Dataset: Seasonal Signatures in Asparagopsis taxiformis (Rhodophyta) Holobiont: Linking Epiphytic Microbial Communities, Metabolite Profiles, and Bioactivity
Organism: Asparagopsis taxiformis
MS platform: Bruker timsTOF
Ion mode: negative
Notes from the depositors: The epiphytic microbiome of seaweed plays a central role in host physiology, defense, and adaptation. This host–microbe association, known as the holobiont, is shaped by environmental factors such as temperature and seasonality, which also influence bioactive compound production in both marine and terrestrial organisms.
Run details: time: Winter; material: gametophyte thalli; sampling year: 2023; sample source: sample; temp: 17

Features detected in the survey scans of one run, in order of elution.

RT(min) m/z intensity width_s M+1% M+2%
0.23 176.896 1.3e3 14 - -
0.26 154.948 1.2e3 6 - -
0.33 114.934 1.3e3 8 - -
0.33 142.996 1.3e3 8 - -
0.36 143.916 1.4e3 13 - -
0.50 136.878 3.3e3 7 - -
0.50 396.711 2.7e3 7 - -
0.50 115.040 2.5e3 9 - -
0.53 292.805 3.4e3 7 - -
0.56 522.592 1.7e3 7 - -
0.67 388.753 2.9e3 7 - -
0.67 180.933 2.1e3 14 - -
0.67 158.886 1.1e3 7 - -
0.70 238.883 2.6e3 24 - -
0.70 178.935 1.9e3 16 - -
0.73 390.663 3.1e3 19 - -
0.73 246.844 2.5e3 20 - -
0.73 392.661 2.4e3 17 - -
0.73 262.857 1.8e3 9 - -
0.73 255.233 1.8e3 67 - -
0.73 400.664 1.7e3 7 - -
0.75 378.708 1.8e3 10 - -
0.79 416.783 3.1e3 13 - -
0.79 224.836 2.0e3 25 - -
0.79 576.589 1.8e3 6 - -
0.81 435.653 3.2e3 20 - -
0.81 254.818 2.7e3 18 - -
0.81 376.725 2.5e3 20 - -
0.81 421.739 1.7e3 9 - -
0.81 316.792 1.6e3 16 - -
0.84 396.758 1.4e3 11 - -
0.86 442.643 3.0e3 20 - -
0.91 166.898 3.3e3 35 - -
0.91 404.725 1.7e3 16 - -
0.95 446.641 3.0e3 34 - -
0.95 531.630 2.4e3 18 - -
1.00 213.900 1.8e3 28 - -
1.00 234.976 1.2e3 11 - -
1.16 292.774 1.2e3 8 - -
1.18 390.733 1.1e3 10 - -
1.35 388.736 2.5e3 46 - -
1.37 144.965 1.1e3 8 - -
1.40 390.733 1.3e3 13 - -
1.42 386.737 1.3e3 21 - -
1.46 294.904 1.3e3 6 - -
1.51 262.846 1.3e3 22 - -
1.51 214.835 1.1e3 14 - -
1.53 216.833 2.0e3 65 - -
1.61 156.943 2.0e3 54 - -
1.70 218.831 1.7e3 38 - -
1.80 234.977 1.4e3 10 - -
1.80 312.824 1.2e3 6 - -
1.84 302.789 1.7e3 35 - -
1.87 162.912 2.2e3 33 - -
1.89 174.993 1.7e3 120 - -
1.98 255.233 1.6e3 26 - -
1.99 348.737 2.6e3 35 - -
2.04 346.739 2.9e3 37 - -
2.23 180.842 1.8e3 82 - -
2.23 216.833 1.4e3 12 - -
2.25 234.976 1.2e3 10 - -
2.35 178.844 1.7e3 66 - -
2.54 117.928 1.2e3 9 - -
2.58 178.844 1.5e3 24 - -
2.58 312.915 1.3e3 21 - -
2.58 164.899 1.2e3 8 - -
2.83 216.833 1.1e3 8 - -
2.87 180.843 1.4e3 9 - -
2.90 117.929 1.7e3 13 - -
2.92 164.900 1.2e3 13 - -
3.04 178.844 1.4e3 39 - -
3.09 164.900 1.3e3 16 - -
3.16 174.993 1.4e3 16 - -
3.16 144.975 1.3e3 12 - -
3.19 162.961 1.4e3 13 - -
3.23 306.898 1.3e3 10 - -
3.45 117.929 1.5e3 28 - -
3.47 174.993 1.4e3 13 - -
3.53 174.841 1.3e3 6 - -
3.55 308.836 2.2e3 36 - -
3.57 114.896 1.9e3 39 - -
3.62 262.908 1.4e3 10 - -
3.62 120.910 1.3e3 9 - -
3.64 249.818 2.7e3 38 - -
3.64 116.893 2.3e3 51 - -
3.66 288.887 2.1e3 204 - -
3.66 310.834 1.8e3 34 - -
3.68 158.845 1.9e3 39 - -
3.74 294.821 1.5e3 22 - -
3.74 162.901 1.4e3 44 - -
3.76 247.821 1.0e3 14 - -
3.78 162.841 1.7e3 21 - -
3.85 338.834 2.1e3 50 - -
3.85 336.836 1.3e3 8 - -
3.86 246.929 1.6e3 10 - -
3.88 194.906 2.7e3 180 - -
3.90 292.846 2.9e3 54 - -
3.90 296.842 2.2e3 65 - -
3.98 156.943 1.8e3 42 - -
4.00 500.814 1.2e3 14 - -
